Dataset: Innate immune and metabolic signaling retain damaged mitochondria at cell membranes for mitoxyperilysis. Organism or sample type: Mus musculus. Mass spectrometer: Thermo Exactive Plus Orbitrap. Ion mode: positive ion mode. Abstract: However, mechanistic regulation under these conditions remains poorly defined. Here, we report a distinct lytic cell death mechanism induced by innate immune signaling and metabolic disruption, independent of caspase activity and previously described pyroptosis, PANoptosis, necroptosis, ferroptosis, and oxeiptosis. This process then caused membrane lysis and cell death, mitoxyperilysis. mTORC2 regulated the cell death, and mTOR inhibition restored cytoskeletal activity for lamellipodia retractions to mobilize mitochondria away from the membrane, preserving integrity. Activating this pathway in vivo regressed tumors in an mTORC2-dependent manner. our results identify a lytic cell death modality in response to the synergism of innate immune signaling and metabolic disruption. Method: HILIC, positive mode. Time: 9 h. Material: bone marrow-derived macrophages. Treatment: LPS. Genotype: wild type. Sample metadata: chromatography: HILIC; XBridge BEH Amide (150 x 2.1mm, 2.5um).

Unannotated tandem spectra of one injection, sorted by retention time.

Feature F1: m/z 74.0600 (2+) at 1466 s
'56.0498' '174'
'57.0338' '231'
'74.0600' '999'

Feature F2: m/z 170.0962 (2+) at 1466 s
'92.0494' '93'
'93.0572' '78'
'111.0917' '35'
'124.0871' '32'
'163.9771' '10'
'170.0964' '999'

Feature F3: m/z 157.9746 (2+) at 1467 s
'57.9351' '77'
'93.9559' '70'
'98.9753' '219'
'116.9719' '999'
'116.9858' '166'
'131.9954' '101'
'134.9586' '108'
'134.9965' '80'
'152.9692' '384'
'170.9798' '69'
'175.9853' '52'

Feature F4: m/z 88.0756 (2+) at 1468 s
'60.0446' '25'
'70.0652' '337'
'71.0492' '19'
'71.0685' '14'
'72.9981' '30'
'88.0757' '999'

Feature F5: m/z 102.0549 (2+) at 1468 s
'56.0498' '999'
'57.0702' '138'
'58.0735' '166'
'60.0446' '191'
'60.0810' '140'
'74.0600' '99'
'84.0444' '343'
'85.0284' '44'
'102.0550' '249'

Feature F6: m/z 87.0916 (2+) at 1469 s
'59.0494' '61'
'59.0606' '43'
'70.0652' '717'
'87.0917' '999'

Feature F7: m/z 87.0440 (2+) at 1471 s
'59.0494' '97'
'59.0606' '73'
'70.0652' '999'
'87.0441' '540'

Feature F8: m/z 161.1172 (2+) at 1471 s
'57.0701' '167'
'59.0493' '92'
'72.0808' '321'
'84.0807' '67'
'87.0441' '999'
'95.9513' '45'
'96.9951' '50'
'101.0083' '52'
'105.0698' '234'
'118.9674' '91'
'119.0190' '506'
'119.0855' '224'
'119.9673' '275'
'119.9712' '74'
'133.0648' '637'
'133.1012' '200'
'137.0294' '95'
'144.1020' '171'
'155.9650' '55'

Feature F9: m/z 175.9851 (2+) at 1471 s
'57.9350' '52'
'60.0559' '79'
'70.0652' '42'
'71.0685' '71'
'75.9453' '42'
'93.9558' '63'
'98.9754' '167'
'116.9719' '999'
'116.9859' '147'
'117.0738' '53'
'130.0321' '41'
'131.9954' '268'
'133.9747' '820'
'134.9586' '149'
'134.9825' '82'
'134.9964' '75'
'151.9852' '402'
'152.9692' '465'
'157.9747' '170'
'175.9852' '513'
'193.9957' '83'

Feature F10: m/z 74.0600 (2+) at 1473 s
'56.0498' '174'
'57.0338' '231'
'74.0600' '999'

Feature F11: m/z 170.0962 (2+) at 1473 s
'92.0495' '82'
'93.0573' '81'
'111.0916' '36'
'124.0872' '34'
'152.0707' '5'
'163.9773' '10'
'170.0964' '999'

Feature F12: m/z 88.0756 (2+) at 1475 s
'60.0447' '33'
'70.0652' '328'
'71.0492' '25'
'71.0686' '18'
'72.9981' '36'
'88.0757' '999'

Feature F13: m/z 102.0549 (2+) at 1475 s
'56.0498' '999'
'57.0702' '139'
'58.0735' '123'
'60.0447' '155'
'60.0810' '116'
'74.0601' '80'
'84.0444' '329'
'102.0550' '252'

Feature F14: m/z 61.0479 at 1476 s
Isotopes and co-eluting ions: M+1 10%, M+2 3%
'61.0417' '169'
'61.0480' '999'

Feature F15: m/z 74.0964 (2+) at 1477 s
'56.0498' '44'
'57.0338' '58'
'74.0964' '999'

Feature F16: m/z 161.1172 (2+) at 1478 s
'55.0544' '41'
'57.0701' '163'
'59.0494' '90'
'59.0606' '47'
'60.0446' '45'
'72.0808' '398'
'84.0807' '83'
'87.0441' '999'
'91.0543' '42'
'101.0084' '92'
'102.0549' '64'
'105.0336' '42'
'105.0699' '205'
'117.0699' '59'
'118.9673' '89'
'119.0190' '374'
'119.0856' '207'
'119.9676' '249'
'119.9711' '86'
'133.0648' '744'
'133.1013' '229'
'134.4114' '42'
'137.0295' '226'
'144.1022' '87'
'150.5246' '40'
'154.9648' '48'

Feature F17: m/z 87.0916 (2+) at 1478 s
'59.0494' '65'
'59.0606' '54'
'70.0652' '683'
'87.0917' '999'

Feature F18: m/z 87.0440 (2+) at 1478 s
'59.0494' '93'
'59.0607' '60'
'69.0336' '49'
'70.0652' '999'
'87.0441' '548'

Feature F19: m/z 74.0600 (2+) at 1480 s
'56.0498' '188'
'57.0338' '220'
'74.0601' '999'
'91.6227' '20'

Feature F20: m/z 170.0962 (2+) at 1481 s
'92.0495' '83'
'93.0572' '75'
'109.0760' '10'
'111.0917' '33'
'124.0871' '30'
'145.9665' '10'
'152.0706' '5'
'163.9773' '12'
'170.0964' '999'

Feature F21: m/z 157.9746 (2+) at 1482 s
'57.9351' '65'
'75.9453' '41'
'93.9559' '63'
'98.9753' '237'
'116.9719' '999'
'116.9858' '188'
'131.9954' '92'
'134.9586' '99'
'134.9964' '97'
'152.9692' '383'
'170.9797' '58'
'175.9852' '51'

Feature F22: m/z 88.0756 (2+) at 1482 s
'60.0446' '32'
'70.0652' '341'
'71.0492' '20'
'72.9981' '34'
'88.0757' '999'

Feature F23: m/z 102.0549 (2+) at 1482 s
'56.0498' '999'
'57.0702' '148'
'58.0735' '145'
'60.0446' '168'
'60.0810' '115'
'74.0601' '104'
'84.0444' '342'
'102.0549' '270'

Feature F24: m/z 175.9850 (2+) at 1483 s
'57.9350' '50'
'60.0558' '49'
'71.0686' '91'
'75.9453' '43'
'93.9560' '41'
'98.9753' '231'
'116.9719' '985'
'116.9859' '226'
'117.0740' '54'
'131.9955' '341'
'133.9747' '999'
'134.9586' '176'
'134.9826' '105'
'134.9964' '70'
'151.9853' '487'
'152.9693' '555'
'157.9748' '141'
'158.0270' '68'
'170.9797' '52'
'175.9852' '563'
'193.9959' '103'

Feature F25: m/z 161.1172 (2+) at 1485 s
'57.0702' '71'
'59.0494' '52'
'72.0808' '315'
'74.0635' '40'
'80.3223' '41'
'84.0808' '43'
'85.0759' '43'
'87.0440' '999'
'91.0542' '53'
'96.9952' '47'
'105.0699' '299'
'118.9675' '223'
'119.0190' '387'
'119.0856' '265'
'119.9676' '250'
'119.9710' '180'
'133.0647' '598'
'133.1013' '103'
'137.0296' '57'
'140.4428' '40'
'143.0860' '62'
'144.1021' '62'
'146.0726' '41'
'154.9646' '44'
'155.9657' '74'
'159.0225' '53'

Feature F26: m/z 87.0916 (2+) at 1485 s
'59.0494' '61'
'59.0606' '46'
'70.0652' '671'
'87.0917' '999'

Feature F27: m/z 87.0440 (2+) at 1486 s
'59.0494' '97'
'59.0606' '97'
'70.0652' '999'
'87.0441' '604'

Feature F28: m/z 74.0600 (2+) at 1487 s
'56.0498' '156'
'57.0338' '241'
'74.0601' '999'

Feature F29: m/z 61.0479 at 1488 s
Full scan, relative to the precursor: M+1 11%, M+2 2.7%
'61.0417' '168'
'61.0480' '999'

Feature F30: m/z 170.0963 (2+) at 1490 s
'92.0494' '88'
'93.0573' '81'
'111.0917' '43'
'124.0871' '26'
'163.9771' '13'
'170.0964' '999'

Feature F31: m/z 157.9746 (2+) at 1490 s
'57.9351' '68'
'75.9453' '44'
'93.9560' '65'
'98.9753' '270'
'116.9719' '999'
'116.9859' '186'
'131.9954' '86'
'134.9586' '100'
'134.9965' '94'
'152.9693' '370'
'170.9798' '56'
'175.9852' '43'

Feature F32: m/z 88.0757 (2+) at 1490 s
'60.0446' '27'
'70.0652' '364'
'71.0492' '18'
'72.9981' '36'
'88.0757' '999'

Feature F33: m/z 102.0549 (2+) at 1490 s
'56.0498' '999'
'57.0702' '137'
'58.0735' '132'
'60.0446' '170'
'60.0810' '141'
'74.0601' '78'
'84.0444' '312'
'102.0550' '205'

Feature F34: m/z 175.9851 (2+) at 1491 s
'57.9351' '49'
'60.0559' '61'
'70.0653' '55'
'71.0685' '59'
'75.9454' '60'
'93.9560' '42'
'98.9753' '179'
'116.9719' '999'
'116.9859' '183'
'131.9955' '319'
'133.9747' '933'
'134.9588' '109'
'134.9824' '85'
'134.9967' '108'
'151.9852' '484'
'152.9693' '514'
'157.9745' '119'
'158.0272' '49'
'170.9799' '46'
'175.9853' '480'
'193.9957' '84'

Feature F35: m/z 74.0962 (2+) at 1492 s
'56.0498' '46'
'57.0338' '65'
'74.0964' '999'

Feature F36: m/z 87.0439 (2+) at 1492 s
'59.0494' '100'
'59.0606' '82'
'69.0336' '57'
'70.0652' '999'
'87.0441' '567'

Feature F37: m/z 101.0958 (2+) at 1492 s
'53.0026' '67'
'55.0546' '297'
'57.0702' '999'
'59.0494' '56'
'59.0606' '173'
'60.0447' '40'

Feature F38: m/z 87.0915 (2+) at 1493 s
'59.0494' '70'
'59.0607' '41'
'69.0336' '27'
'70.0652' '676'
'87.0917' '999'

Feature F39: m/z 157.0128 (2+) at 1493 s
'55.0545' '168'
'58.0654' '123'
'62.9820' '57'
'68.9972' '408'
'69.0700' '259'
'70.0651' '45'
'79.0543' '46'
'81.0699' '58'
'83.0492' '43'
'83.0855' '207'
'93.0699' '167'
'97.0648' '280'
'97.1011' '276'
'98.9843' '135'
'110.9841' '49'
'111.0077' '999'
'111.0745' '63'
'111.0804' '193'
'113.1073' '310'
'121.1011' '97'
'129.0183' '41'
'139.0026' '448'
'139.0756' '139'
'139.1119' '104'
'140.1434' '128'
'142.0777' '52'

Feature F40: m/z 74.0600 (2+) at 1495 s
'56.0498' '165'
'57.0338' '238'
'74.0600' '999'

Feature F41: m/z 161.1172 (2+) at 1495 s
'57.0703' '83'
'59.0494' '70'
'72.0444' '54'
'72.0808' '245'
'84.0808' '69'
'87.0441' '806'
'91.6226' '48'
'96.9951' '49'
'101.0082' '44'
'101.9038' '42'
'104.7964' '46'
'105.0700' '321'
'118.9675' '103'
'119.0190' '513'
'119.0857' '296'
'119.9676' '254'
'133.0648' '999'
'133.1012' '181'
'137.0297' '207'
'138.6721' '45'
'143.0813' '59'
'144.1020' '88'
'145.7406' '50'
'146.0729' '56'
'151.7148' '44'
'154.9650' '59'
'155.9648' '66'
'176.3457' '43'

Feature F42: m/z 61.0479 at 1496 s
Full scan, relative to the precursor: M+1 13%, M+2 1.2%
'61.0416' '193'
'61.0480' '999'

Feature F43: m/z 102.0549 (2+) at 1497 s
'56.0498' '999'
'57.0702' '142'
'58.0735' '146'
'60.0446' '188'
'60.0810' '134'
'74.0601' '76'
'84.0444' '308'
'102.0549' '244'

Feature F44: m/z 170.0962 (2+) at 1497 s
'92.0494' '68'
'93.0572' '67'
'111.0917' '27'
'124.0871' '23'
'163.9771' '11'
'170.0964' '999'

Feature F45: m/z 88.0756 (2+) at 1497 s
'60.0446' '31'
'70.0652' '341'
'71.0492' '25'
'71.0685' '16'
'72.9981' '37'
'88.0757' '999'

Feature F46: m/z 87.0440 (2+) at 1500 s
'59.0494' '94'
'59.0606' '72'
'69.0335' '40'
'70.0652' '999'
'87.0441' '573'

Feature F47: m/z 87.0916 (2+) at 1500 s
'59.0494' '57'
'59.0606' '42'
'69.0335' '25'
'70.0652' '608'
'87.0917' '999'

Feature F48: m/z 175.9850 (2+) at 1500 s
'57.9350' '56'
'60.0559' '41'
'71.0685' '65'
'93.9558' '56'
'98.9612' '41'
'98.9753' '192'
'116.9719' '999'
'116.9859' '173'
'117.0739' '56'
'131.9954' '318'
'133.9746' '883'
'134.9587' '108'
'134.9825' '99'
'134.9964' '129'
'151.9852' '457'
'152.9692' '500'
'157.9747' '132'
'170.9796' '50'
'175.9852' '517'
'193.9958' '47'

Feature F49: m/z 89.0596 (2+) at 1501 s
'51.5898' '25'
'51.8993' '24'
'52.2090' '23'
'55.8287' '22'
'58.0289' '37'
'72.0444' '163'
'72.0807' '54'
'74.1344' '25'
'74.8205' '28'
'80.0653' '26'
'89.0597' '999'
'100.3001' '31'
'101.4085' '27'

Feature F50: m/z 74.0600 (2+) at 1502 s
'56.0498' '160'
'57.0338' '253'
'74.0600' '999'

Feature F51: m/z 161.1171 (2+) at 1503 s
'57.0702' '186'
'59.0494' '53'
'59.0606' '52'
'72.0808' '256'
'81.0699' '68'
'84.0807' '48'
'87.0440' '999'
'91.0543' '51'
'96.9952' '43'
'105.0700' '302'
'118.9676' '67'
'119.0191' '388'
'119.0856' '245'
'119.9676' '215'
'133.0648' '795'
'133.1013' '264'
'137.0299' '128'
'143.0855' '55'
'144.1025' '48'
